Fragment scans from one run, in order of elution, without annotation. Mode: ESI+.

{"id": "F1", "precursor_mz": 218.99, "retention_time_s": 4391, "mz_array": [195.9684, 190.9630, 172.9524, 154.9417, 115.1279, 66.0221], "intensity_array": [9, 76, 100, 23, 5, 5]}

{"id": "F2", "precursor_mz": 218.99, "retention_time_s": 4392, "mz_array": [190.9631, 172.9521, 154.9417], "intensity_array": [68, 100, 24]}

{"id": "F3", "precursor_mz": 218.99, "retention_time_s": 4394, "mz_array": [190.9632, 172.9523, 154.9422, 141.0005, 121.1560, 121.1022, 95.0497, 69.9701, 51.9280], "intensity_array": [57, 100, 20, 8, 4, 7, 5, 4, 4]}

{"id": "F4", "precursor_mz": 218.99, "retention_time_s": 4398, "mz_array": [190.9631, 172.9527, 154.9419, 91.0305], "intensity_array": [87, 100, 29, 6]}

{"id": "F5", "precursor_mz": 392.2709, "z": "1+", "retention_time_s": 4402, "mz_array": [392.2695, 150.0274, 149.0239, 122.7821, 113.4156, 102.1584, 77.8648, 71.3993], "intensity_array": [100, 10, 15, 3, 2, 2, 2, 2]}

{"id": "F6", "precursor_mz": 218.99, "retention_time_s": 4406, "mz_array": [203.7911, 195.9670, 190.9631, 172.9525, 154.9423, 135.0324, 127.1447, 86.8738, 63.9025], "intensity_array": [5, 5, 66, 100, 23, 5, 6, 5, 5]}

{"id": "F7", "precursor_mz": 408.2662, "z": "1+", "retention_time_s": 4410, "mz_array": [408.2646, 376.2390, 193.8839, 161.0715], "intensity_array": [100, 72, 6, 38]}

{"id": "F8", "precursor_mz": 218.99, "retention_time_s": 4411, "mz_array": [190.9628, 172.9523, 154.9426, 131.9843, 95.0498, 89.8639, 66.9376], "intensity_array": [68, 100, 25, 5, 5, 4, 4]}

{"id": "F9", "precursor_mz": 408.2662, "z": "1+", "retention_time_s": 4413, "mz_array": [408.2646, 405.3227, 376.2382, 336.2716, 161.0703], "intensity_array": [100, 7, 82, 6, 43]}

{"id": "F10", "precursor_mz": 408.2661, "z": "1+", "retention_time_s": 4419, "mz_array": [408.2642, 376.2378, 366.6898, 248.0266, 235.9719, 203.0660, 161.0708, 75.9585], "intensity_array": [100, 88, 6, 8, 7, 7, 45, 6]}

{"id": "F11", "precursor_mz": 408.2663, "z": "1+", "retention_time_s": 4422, "mz_array": [408.2654, 376.2393, 371.0788, 161.0712, 90.9778], "intensity_array": [100, 92, 6, 43, 6]}

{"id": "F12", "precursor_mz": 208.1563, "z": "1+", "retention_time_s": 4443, "mz_array": [208.1567, 191.1289, 165.1137, 150.1029, 143.9971, 125.9867, 120.9813, 109.0767, 102.9709, 84.9605], "intensity_array": [26, 9, 8, 8, 51, 20, 15, 7, 25, 100]}

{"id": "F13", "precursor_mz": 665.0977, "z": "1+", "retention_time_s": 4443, "mz_array": [629.0790, 587.0656, 583.0715, 569.0543, 559.0701, 537.0626, 523.0494, 513.0673, 509.0316, 499.0460], "intensity_array": [51, 31, 58, 100, 29, 11, 50, 13, 35, 31]}

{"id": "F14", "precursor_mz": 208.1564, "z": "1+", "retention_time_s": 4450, "mz_array": [208.1559, 191.1292, 191.0939, 165.1132, 150.1035, 143.9970, 125.9869, 120.9812, 102.9708, 84.9605], "intensity_array": [24, 15, 6, 13, 16, 51, 6, 15, 27, 100]}

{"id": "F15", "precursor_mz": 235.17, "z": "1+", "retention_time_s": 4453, "mz_array": [235.1691, 211.9405, 179.1068, 175.0989, 57.0710], "intensity_array": [100, 12, 14, 3, 3]}

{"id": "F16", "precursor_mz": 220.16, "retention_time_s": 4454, "mz_array": [203.1306, 202.1092, 179.0928, 178.1090, 177.1144, 161.0830, 138.1029, 137.0824, 123.0924, 120.0558], "intensity_array": [13, 10, 100, 14, 17, 9, 10, 40, 9, 9]}

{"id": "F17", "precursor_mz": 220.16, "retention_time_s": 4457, "mz_array": [203.1295, 179.0931, 178.1092, 177.1131, 161.0813, 143.0882, 138.0666, 137.1090, 137.0825, 124.0873], "intensity_array": [16, 100, 33, 9, 9, 7, 8, 8, 44, 8]}

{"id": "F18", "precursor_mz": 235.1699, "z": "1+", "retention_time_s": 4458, "mz_array": [235.1696, 211.9411, 193.9296, 192.1541, 192.1252, 179.1078, 165.2156, 146.1098, 135.1098], "intensity_array": [100, 15, 8, 4, 9, 18, 4, 4, 4]}

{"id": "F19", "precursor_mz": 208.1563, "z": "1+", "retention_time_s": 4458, "mz_array": [208.1570, 191.0929, 165.1147, 162.0076, 143.9969, 125.9869, 124.0874, 120.9813, 102.9711, 84.9605], "intensity_array": [28, 12, 12, 12, 50, 14, 11, 14, 29, 100]}

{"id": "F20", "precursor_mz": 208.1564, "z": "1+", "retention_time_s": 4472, "mz_array": [208.1555, 191.0934, 165.1136, 162.0072, 150.1030, 143.9972, 125.9867, 120.9814, 102.9709, 84.9605], "intensity_array": [27, 7, 14, 6, 16, 47, 22, 17, 26, 100]}

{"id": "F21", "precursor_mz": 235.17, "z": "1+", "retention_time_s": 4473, "mz_array": [235.1699, 211.9401, 193.9305, 192.1248, 179.1073, 112.0883, 111.1527, 85.9577, 82.9954, 64.0070], "intensity_array": [100, 43, 26, 8, 8, 6, 5, 4, 5, 4]}

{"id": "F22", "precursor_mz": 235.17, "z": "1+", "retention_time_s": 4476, "mz_array": [235.1691, 211.9402, 193.9303, 192.1245, 191.0963, 179.1071, 117.8536], "intensity_array": [100, 42, 30, 10, 6, 11, 5]}

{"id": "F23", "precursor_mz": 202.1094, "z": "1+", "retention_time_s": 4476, "mz_array": [202.1080, 179.0932, 178.9759, 175.0986, 162.0902, 161.0824, 132.9698, 120.0558], "intensity_array": [37, 14, 4, 9, 4, 100, 9, 17]}

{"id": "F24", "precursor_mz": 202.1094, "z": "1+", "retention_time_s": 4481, "mz_array": [202.1087, 179.0930, 175.0980, 162.0903, 161.0824, 146.9608, 134.0714, 132.9695, 128.9515, 120.0561], "intensity_array": [40, 21, 9, 4, 100, 4, 4, 9, 4, 10]}

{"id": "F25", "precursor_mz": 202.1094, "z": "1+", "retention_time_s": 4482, "mz_array": [202.1088, 179.0929, 178.9753, 175.0986, 162.0900, 161.0824, 160.9648, 150.9796, 134.0716, 120.0561], "intensity_array": [51, 30, 5, 9, 5, 100, 4, 4, 5, 18]}

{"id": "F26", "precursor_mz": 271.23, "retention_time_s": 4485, "mz_array": [117.0915, 103.0759, 97.1021, 95.0863, 85.1019, 83.0863, 71.0865, 71.0502, 69.0709, 57.0710], "intensity_array": [34, 73, 51, 27, 29, 31, 55, 30, 78, 100]}

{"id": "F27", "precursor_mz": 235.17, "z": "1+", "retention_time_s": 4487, "mz_array": [235.1692, 217.0881, 211.9410, 193.9313, 192.1251, 188.9256, 179.1073, 175.0980, 151.0977, 114.1030], "intensity_array": [100, 6, 58, 28, 21, 10, 7, 6, 6, 6]}

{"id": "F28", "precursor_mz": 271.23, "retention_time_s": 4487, "mz_array": [117.0917, 103.0761, 95.0862, 85.1022, 83.0864, 71.0866, 71.0501, 69.0708, 57.0710, 55.0553], "intensity_array": [41, 74, 51, 27, 44, 65, 22, 60, 100, 44]}

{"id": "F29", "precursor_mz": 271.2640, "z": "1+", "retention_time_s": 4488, "mz_array": [271.2632, 117.0910, 103.0760, 97.1020, 85.1020, 85.0658, 83.0864, 71.0864, 69.0709, 57.0709], "intensity_array": [100, 13, 37, 14, 11, 14, 29, 41, 34, 73]}

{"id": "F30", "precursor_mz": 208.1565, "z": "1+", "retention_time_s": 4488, "mz_array": [208.1566, 191.1309, 165.1146, 150.1031, 143.9970, 125.9867, 120.9812, 111.0923, 102.9709, 84.9605], "intensity_array": [32, 8, 8, 19, 46, 17, 8, 9, 26, 100]}

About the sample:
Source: Streptomyces coelicolor
Mass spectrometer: Diones UltiMate 3000
Preparation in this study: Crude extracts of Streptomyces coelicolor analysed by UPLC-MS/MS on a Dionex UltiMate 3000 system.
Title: Streptomyces data August 2019
Tags: Streptomyces
